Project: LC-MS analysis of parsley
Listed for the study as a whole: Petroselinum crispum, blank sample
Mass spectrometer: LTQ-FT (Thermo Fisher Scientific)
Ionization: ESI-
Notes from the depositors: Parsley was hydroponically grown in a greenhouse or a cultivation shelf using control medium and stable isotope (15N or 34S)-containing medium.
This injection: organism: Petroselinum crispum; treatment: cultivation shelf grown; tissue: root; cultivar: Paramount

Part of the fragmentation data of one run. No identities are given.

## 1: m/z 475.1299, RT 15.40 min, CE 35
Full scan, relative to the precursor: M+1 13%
| m/z | rel. int. |
|---|---|
| 456.967 | 999 |
| 370.947 | 228 |
| 413.053 | 197 |
| 439.082 | 114 |
| 431.111 | 57 |
| 387.115 | 51 |
| 325.078 | 40 |
| 368.920 | 38 |
| 191.080 | 27 |
| 330.075 | 24 |
| 384.962 | 17 |
| 315.028 | 17 |
| 352.991 | 16 |
| 384.317 | 14 |

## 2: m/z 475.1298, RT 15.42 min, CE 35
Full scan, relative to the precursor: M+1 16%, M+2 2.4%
| m/z | rel. int. |
|---|---|
| 457.054 | 999 |
| 413.110 | 223 |
| 341.024 | 140 |
| 430.893 | 83 |
| 371.013 | 73 |
| 386.784 | 73 |
| 368.740 | 63 |
| 384.308 | 42 |
| 133.027 | 23 |
| 414.811 | 22 |
| 395.132 | 21 |
| 324.092 | 21 |
| 385.053 | 20 |
| 325.039 | 15 |
| 369.343 | 12 |
| 351.062 | 10 |

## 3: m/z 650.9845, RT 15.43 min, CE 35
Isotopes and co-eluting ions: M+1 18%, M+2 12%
| m/z | rel. int. |
|---|---|
| 458.988 | 999 |
| 190.982 | 10 |

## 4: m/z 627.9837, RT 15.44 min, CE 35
| m/z | rel. int. |
|---|---|
| 436.030 | 999 |
| 286.041 | 750 |
| 540.196 | 749 |
| 493.966 | 424 |
| 438.362 | 366 |
| 583.533 | 288 |
| 581.560 | 183 |
| 445.254 | 173 |
| 394.973 | 119 |
| 419.725 | 119 |

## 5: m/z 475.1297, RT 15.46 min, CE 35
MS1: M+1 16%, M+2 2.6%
| m/z | rel. int. |
|---|---|
| 456.879 | 999 |
| 412.957 | 146 |
| 457.539 | 91 |
| 430.747 | 85 |
| 133.040 | 72 |
| 341.096 | 64 |
| 353.190 | 55 |
| 198.890 | 55 |
| 371.031 | 43 |
| 190.870 | 33 |
| 428.906 | 29 |
| 275.208 | 29 |
| 395.291 | 29 |
| 281.113 | 27 |
| 348.344 | 23 |
| 385.208 | 22 |
| 327.091 | 20 |
| 414.977 | 12 |
| 439.011 | 10 |

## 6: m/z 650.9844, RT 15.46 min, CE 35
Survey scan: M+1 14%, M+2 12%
| m/z | rel. int. |
|---|---|
| 459.029 | 999 |
| 440.865 | 10 |

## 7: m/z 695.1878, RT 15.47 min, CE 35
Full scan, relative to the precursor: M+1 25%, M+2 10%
| m/z | rel. int. |
|---|---|
| 503.018 | 999 |
| 663.465 | 495 |
| 631.206 | 284 |
| 512.844 | 175 |
| 464.842 | 105 |
| 331.043 | 83 |

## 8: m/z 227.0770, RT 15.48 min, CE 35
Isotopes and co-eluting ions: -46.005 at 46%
| m/z | rel. int. |
|---|---|
| 180.994 | 999 |

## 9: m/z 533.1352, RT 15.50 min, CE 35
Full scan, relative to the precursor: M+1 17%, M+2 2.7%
| m/z | rel. int. |
|---|---|
| 489.534 | 999 |
| 191.101 | 934 |
| 515.186 | 293 |

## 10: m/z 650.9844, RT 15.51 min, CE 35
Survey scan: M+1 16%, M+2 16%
| m/z | rel. int. |
|---|---|
| 459.081 | 999 |

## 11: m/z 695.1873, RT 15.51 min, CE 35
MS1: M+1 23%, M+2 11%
| m/z | rel. int. |
|---|---|
| 502.975 | 999 |
| 645.036 | 764 |
| 561.108 | 711 |
| 676.795 | 475 |
| 280.928 | 358 |
| 289.074 | 327 |

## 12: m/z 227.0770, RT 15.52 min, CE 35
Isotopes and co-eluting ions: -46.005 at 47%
| m/z | rel. int. |
|---|---|
| 181.004 | 999 |
| 209.027 | 14 |

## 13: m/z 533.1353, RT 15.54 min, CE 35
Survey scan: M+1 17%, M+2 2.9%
| m/z | rel. int. |
|---|---|
| 429.307 | 999 |
| 499.449 | 947 |
| 322.337 | 444 |
| 307.060 | 420 |
| 428.223 | 316 |

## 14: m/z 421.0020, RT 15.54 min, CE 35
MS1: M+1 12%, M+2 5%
| m/z | rel. int. |
|---|---|
| 190.982 | 999 |
| 402.955 | 18 |
| 172.947 | 12 |

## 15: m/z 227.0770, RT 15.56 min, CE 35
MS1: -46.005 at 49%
| m/z | rel. int. |
|---|---|
| 181.034 | 999 |

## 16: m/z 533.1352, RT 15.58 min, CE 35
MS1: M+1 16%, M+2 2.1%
| m/z | rel. int. |
|---|---|
| 191.198 | 999 |
| 287.097 | 576 |
| 514.987 | 424 |
| 515.657 | 245 |

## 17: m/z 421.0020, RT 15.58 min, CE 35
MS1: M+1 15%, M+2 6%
| m/z | rel. int. |
|---|---|
| 190.966 | 999 |
| 173.021 | 16 |
| 403.047 | 16 |

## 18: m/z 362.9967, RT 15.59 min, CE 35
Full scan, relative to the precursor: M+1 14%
| m/z | rel. int. |
|---|---|
| 190.984 | 999 |
| 110.912 | 40 |
| 173.027 | 14 |
| 133.030 | 12 |
| 258.903 | 10 |
| 345.039 | 10 |

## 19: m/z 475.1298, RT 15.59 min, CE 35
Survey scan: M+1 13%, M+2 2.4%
| m/z | rel. int. |
|---|---|
| 457.949 | 999 |
| 389.307 | 809 |
| 342.037 | 651 |
| 432.073 | 204 |
| 370.029 | 104 |
| 387.662 | 91 |
| 396.080 | 87 |
| 343.829 | 85 |
| 411.986 | 83 |
| 439.868 | 82 |
| 372.050 | 76 |
| 413.927 | 68 |
| 286.293 | 64 |
| 132.900 | 61 |
| 326.932 | 49 |
| 373.076 | 49 |
| 394.971 | 47 |
| 272.835 | 39 |
| 386.122 | 39 |
| 309.210 | 37 |
| 305.982 | 33 |
| 377.841 | 31 |
| 259.959 | 23 |
| 281.842 | 21 |
| 384.456 | 21 |
| 315.673 | 16 |

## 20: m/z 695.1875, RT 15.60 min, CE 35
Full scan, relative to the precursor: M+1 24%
| m/z | rel. int. |
|---|---|
| 353.131 | 999 |
| 596.678 | 354 |
| 389.336 | 258 |
| 440.966 | 233 |
| 559.309 | 206 |
| 676.856 | 204 |
| 607.039 | 188 |
| 520.918 | 143 |
| 561.032 | 98 |

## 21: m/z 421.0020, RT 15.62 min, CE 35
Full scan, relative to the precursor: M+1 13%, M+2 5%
| m/z | rel. int. |
|---|---|
| 191.001 | 999 |
| 173.036 | 23 |
| 402.932 | 18 |

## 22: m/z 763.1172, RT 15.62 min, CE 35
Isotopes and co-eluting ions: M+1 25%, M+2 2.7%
| m/z | rel. int. |
|---|---|
| 421.142 | 999 |
| 673.477 | 534 |
| 403.060 | 307 |
| 317.249 | 140 |
| 629.021 | 93 |

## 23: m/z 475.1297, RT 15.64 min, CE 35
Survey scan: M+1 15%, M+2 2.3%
| m/z | rel. int. |
|---|---|
| 457.933 | 999 |
| 341.885 | 723 |
| 389.211 | 672 |
| 372.372 | 279 |
| 431.941 | 251 |
| 190.843 | 247 |
| 133.865 | 236 |
| 133.113 | 234 |
| 377.964 | 200 |
| 369.915 | 113 |
| 414.199 | 93 |
| 370.955 | 92 |
| 429.898 | 89 |
| 415.794 | 62 |
| 300.349 | 53 |
| 413.137 | 35 |
| 386.012 | 30 |
| 396.082 | 30 |

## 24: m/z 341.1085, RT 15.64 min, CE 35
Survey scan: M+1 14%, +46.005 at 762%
| m/z | rel. int. |
|---|---|
| 178.986 | 999 |
| 143.005 | 201 |
| 112.989 | 152 |
| 160.997 | 141 |
| 118.967 | 123 |
| 130.969 | 60 |
| 149.019 | 23 |
| 250.990 | 21 |
| 281.071 | 19 |
| 125.061 | 13 |
| 199.069 | 13 |

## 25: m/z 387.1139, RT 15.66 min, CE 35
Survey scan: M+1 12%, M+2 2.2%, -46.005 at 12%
| m/z | rel. int. |
|---|---|
| 341.167 | 999 |

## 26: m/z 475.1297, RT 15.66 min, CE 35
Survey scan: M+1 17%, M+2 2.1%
| m/z | rel. int. |
|---|---|
| 457.904 | 999 |
| 389.267 | 805 |
| 341.773 | 700 |
| 466.956 | 424 |
| 325.898 | 322 |
| 305.151 | 268 |
| 413.954 | 232 |
| 191.173 | 188 |
| 377.891 | 178 |
| 322.859 | 161 |
| 168.985 | 159 |
| 246.101 | 129 |
| 342.941 | 95 |
| 372.160 | 94 |
| 346.954 | 81 |
| 385.195 | 74 |
| 237.778 | 68 |
| 439.892 | 66 |
| 368.098 | 54 |
| 388.257 | 44 |

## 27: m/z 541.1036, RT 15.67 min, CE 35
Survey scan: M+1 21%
| m/z | rel. int. |
|---|---|
| 199.015 | 999 |
| 348.881 | 131 |
| 437.165 | 45 |
| 500.361 | 40 |
| 442.875 | 39 |
| 496.784 | 28 |
| 190.890 | 27 |
| 333.082 | 17 |
| 377.793 | 16 |

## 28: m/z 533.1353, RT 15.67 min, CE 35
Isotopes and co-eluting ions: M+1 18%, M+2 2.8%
| m/z | rel. int. |
|---|---|
| 436.133 | 999 |
| 400.002 | 241 |
| 341.948 | 172 |
| 515.683 | 166 |
| 355.706 | 129 |
| 516.407 | 124 |
| 489.700 | 96 |
| 386.043 | 61 |
| 446.269 | 59 |
| 405.145 | 48 |
| 431.060 | 41 |
| 360.085 | 41 |
| 237.871 | 34 |
| 507.088 | 33 |
| 344.315 | 31 |
| 430.175 | 20 |

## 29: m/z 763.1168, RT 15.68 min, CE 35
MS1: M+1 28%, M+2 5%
| m/z | rel. int. |
|---|---|
| 421.168 | 999 |
| 570.870 | 287 |
| 317.087 | 158 |
| 597.213 | 100 |
| 745.430 | 46 |

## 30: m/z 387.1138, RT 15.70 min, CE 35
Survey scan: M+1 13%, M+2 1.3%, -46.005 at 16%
| m/z | rel. int. |
|---|---|
| 341.140 | 999 |

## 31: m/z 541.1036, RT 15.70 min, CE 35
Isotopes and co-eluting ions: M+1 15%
| m/z | rel. int. |
|---|---|
| 199.021 | 999 |
| 443.121 | 198 |
| 376.283 | 180 |
| 155.119 | 174 |
| 419.137 | 144 |
| 505.408 | 101 |
| 439.449 | 93 |
| 311.248 | 89 |
| 361.332 | 65 |
| 497.988 | 54 |
| 348.813 | 52 |
| 333.179 | 51 |
| 395.093 | 45 |
| 450.902 | 38 |

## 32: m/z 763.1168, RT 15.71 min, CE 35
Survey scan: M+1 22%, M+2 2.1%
| m/z | rel. int. |
|---|---|
| 420.914 | 999 |
| 510.988 | 371 |
| 682.207 | 248 |
| 317.083 | 130 |
| 742.784 | 119 |

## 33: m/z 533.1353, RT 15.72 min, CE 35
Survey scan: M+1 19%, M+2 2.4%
| m/z | rel. int. |
|---|---|
| 435.816 | 999 |
| 516.336 | 257 |
| 341.815 | 230 |
| 489.834 | 132 |
| 192.095 | 114 |
| 459.922 | 110 |
| 474.123 | 102 |
| 515.202 | 62 |
| 400.065 | 56 |
| 365.398 | 53 |
| 322.078 | 49 |

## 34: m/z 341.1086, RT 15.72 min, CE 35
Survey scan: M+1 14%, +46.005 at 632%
| m/z | rel. int. |
|---|---|
| 178.955 | 999 |
| 160.949 | 227 |
| 142.970 | 211 |
| 112.995 | 177 |
| 118.891 | 134 |
| 131.071 | 63 |
| 148.871 | 51 |
| 100.998 | 45 |
| 322.978 | 25 |
| 280.996 | 19 |
| 295.092 | 17 |
| 249.028 | 14 |
| 125.010 | 14 |
| 99.104 | 11 |

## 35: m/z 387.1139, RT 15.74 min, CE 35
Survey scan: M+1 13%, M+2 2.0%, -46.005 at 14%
| m/z | rel. int. |
|---|---|
| 341.123 | 999 |

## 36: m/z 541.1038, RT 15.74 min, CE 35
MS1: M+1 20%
| m/z | rel. int. |
|---|---|
| 199.050 | 999 |
| 361.211 | 255 |
| 443.124 | 145 |
| 407.294 | 141 |
| 503.191 | 122 |
| 523.325 | 112 |
| 495.272 | 111 |
| 155.072 | 86 |
| 404.851 | 67 |
| 452.976 | 56 |
| 452.238 | 41 |
| 383.445 | 39 |
| 497.196 | 36 |

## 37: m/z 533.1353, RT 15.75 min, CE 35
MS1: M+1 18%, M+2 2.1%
| m/z | rel. int. |
|---|---|
| 435.950 | 999 |
| 342.057 | 253 |
| 399.711 | 245 |
| 488.321 | 122 |
| 327.005 | 51 |
| 401.745 | 39 |
| 400.837 | 17 |
| 489.908 | 16 |

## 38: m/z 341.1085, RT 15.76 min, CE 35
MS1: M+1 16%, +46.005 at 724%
| m/z | rel. int. |
|---|---|
| 178.997 | 999 |
| 160.877 | 221 |
| 143.012 | 203 |
| 112.984 | 199 |
| 118.967 | 179 |
| 130.962 | 99 |
| 100.971 | 56 |
| 148.967 | 35 |
| 236.927 | 29 |
| 295.308 | 21 |
| 323.072 | 19 |
| 281.211 | 14 |
| 251.299 | 12 |
| 297.196 | 12 |

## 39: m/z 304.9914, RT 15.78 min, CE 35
| m/z | rel. int. |
|---|---|
| 132.905 | 999 |
| 115.024 | 72 |
| 287.052 | 31 |
| 245.001 | 14 |

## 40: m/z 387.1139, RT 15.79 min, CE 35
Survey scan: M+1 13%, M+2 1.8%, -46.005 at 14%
| m/z | rel. int. |
|---|---|
| 342.171 | 999 |
| 341.203 | 130 |
| 272.002 | 12 |

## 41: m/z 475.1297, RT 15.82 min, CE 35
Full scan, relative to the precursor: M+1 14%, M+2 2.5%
| m/z | rel. int. |
|---|---|
| 132.868 | 999 |
| 456.927 | 650 |
| 413.207 | 443 |
| 385.302 | 396 |
| 370.989 | 350 |
| 340.870 | 294 |
| 455.164 | 211 |
| 415.120 | 167 |
| 322.885 | 134 |
| 215.120 | 105 |
| 429.340 | 91 |
| 191.149 | 87 |
| 368.301 | 66 |
| 369.053 | 66 |
| 353.031 | 61 |
| 439.087 | 59 |
| 377.149 | 58 |
| 431.223 | 54 |
| 182.931 | 45 |
| 332.338 | 28 |
| 295.030 | 14 |

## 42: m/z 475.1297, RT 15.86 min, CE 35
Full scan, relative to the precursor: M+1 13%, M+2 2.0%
| m/z | rel. int. |
|---|---|
| 456.861 | 999 |
| 132.999 | 411 |
| 341.083 | 261 |
| 371.129 | 183 |
| 413.137 | 76 |
| 385.002 | 67 |
| 430.929 | 55 |
| 246.980 | 55 |
| 387.465 | 50 |
| 359.130 | 47 |
| 280.954 | 45 |
| 329.034 | 39 |
| 429.333 | 38 |
| 312.973 | 33 |
| 378.075 | 16 |

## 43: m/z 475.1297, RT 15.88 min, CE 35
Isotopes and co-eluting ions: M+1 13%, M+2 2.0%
| m/z | rel. int. |
|---|---|
| 305.026 | 999 |
| 343.007 | 582 |
| 397.216 | 163 |
| 389.138 | 53 |
| 379.115 | 52 |
| 415.091 | 52 |
| 458.731 | 49 |
| 256.180 | 39 |
| 459.434 | 33 |
| 134.991 | 30 |
| 282.735 | 24 |
| 387.193 | 24 |
| 416.941 | 22 |
| 285.207 | 21 |
| 440.845 | 20 |
| 385.354 | 18 |
| 431.209 | 13 |
| 390.038 | 11 |
| 325.109 | 10 |

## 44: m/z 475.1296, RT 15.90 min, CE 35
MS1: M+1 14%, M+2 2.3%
| m/z | rel. int. |
|---|---|
| 457.022 | 999 |
| 132.906 | 670 |
| 430.180 | 378 |
| 385.208 | 359 |
| 369.015 | 290 |
| 371.115 | 228 |
| 431.227 | 221 |
| 341.220 | 175 |
| 353.044 | 149 |
| 281.163 | 134 |
| 413.105 | 122 |
| 414.849 | 117 |
| 357.393 | 56 |
| 439.091 | 55 |
| 312.175 | 39 |

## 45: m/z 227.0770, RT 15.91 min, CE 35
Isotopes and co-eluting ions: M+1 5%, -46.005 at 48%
| m/z | rel. int. |
|---|---|
| 181.068 | 999 |

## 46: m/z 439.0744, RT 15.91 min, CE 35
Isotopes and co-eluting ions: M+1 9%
| m/z | rel. int. |
|---|---|
| 305.093 | 999 |
| 335.059 | 86 |
| 259.128 | 49 |
| 245.128 | 43 |
| 277.168 | 31 |
| 287.028 | 28 |
| 316.843 | 18 |
| 341.065 | 17 |
| 230.201 | 14 |
| 332.663 | 14 |
| 230.974 | 11 |

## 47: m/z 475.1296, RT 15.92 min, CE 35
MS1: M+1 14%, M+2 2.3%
| m/z | rel. int. |
|---|---|
| 305.073 | 999 |
| 343.043 | 831 |
| 459.071 | 95 |
| 397.157 | 66 |
| 135.155 | 56 |
| 389.334 | 54 |
| 256.132 | 37 |
| 386.870 | 30 |
| 373.102 | 29 |
| 379.127 | 28 |
| 468.802 | 27 |
| 191.185 | 25 |
| 345.097 | 24 |
| 340.882 | 20 |
| 388.665 | 17 |
| 284.999 | 16 |
| 327.042 | 16 |
| 360.914 | 14 |
| 433.861 | 12 |
| 431.443 | 11 |

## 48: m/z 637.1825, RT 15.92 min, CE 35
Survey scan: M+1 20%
| m/z | rel. int. |
|---|---|
| 444.929 | 999 |
| 191.024 | 214 |
| 503.687 | 173 |
| 457.357 | 165 |
| 502.927 | 148 |
| 590.964 | 116 |
| 493.354 | 107 |
| 436.975 | 91 |

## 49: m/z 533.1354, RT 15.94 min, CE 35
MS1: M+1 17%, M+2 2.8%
| m/z | rel. int. |
|---|---|
| 326.978 | 999 |
| 191.207 | 635 |
| 235.110 | 612 |
| 398.865 | 505 |
| 418.209 | 448 |
| 497.331 | 424 |
| 367.325 | 294 |
| 429.103 | 262 |
| 489.331 | 235 |

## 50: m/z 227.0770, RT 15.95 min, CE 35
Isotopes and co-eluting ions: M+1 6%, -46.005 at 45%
| m/z | rel. int. |
|---|---|
| 180.989 | 999 |

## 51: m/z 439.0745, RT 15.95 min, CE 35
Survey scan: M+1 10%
| m/z | rel. int. |
|---|---|
| 305.062 | 999 |
| 335.083 | 114 |
| 277.181 | 37 |
| 341.204 | 34 |
| 421.132 | 32 |
| 394.424 | 26 |
| 336.220 | 25 |
| 297.262 | 21 |
| 377.035 | 20 |
| 191.078 | 19 |
| 333.858 | 19 |
| 257.115 | 18 |
| 231.199 | 15 |
| 272.887 | 14 |
| 254.200 | 14 |
| 244.981 | 12 |
| 348.855 | 11 |
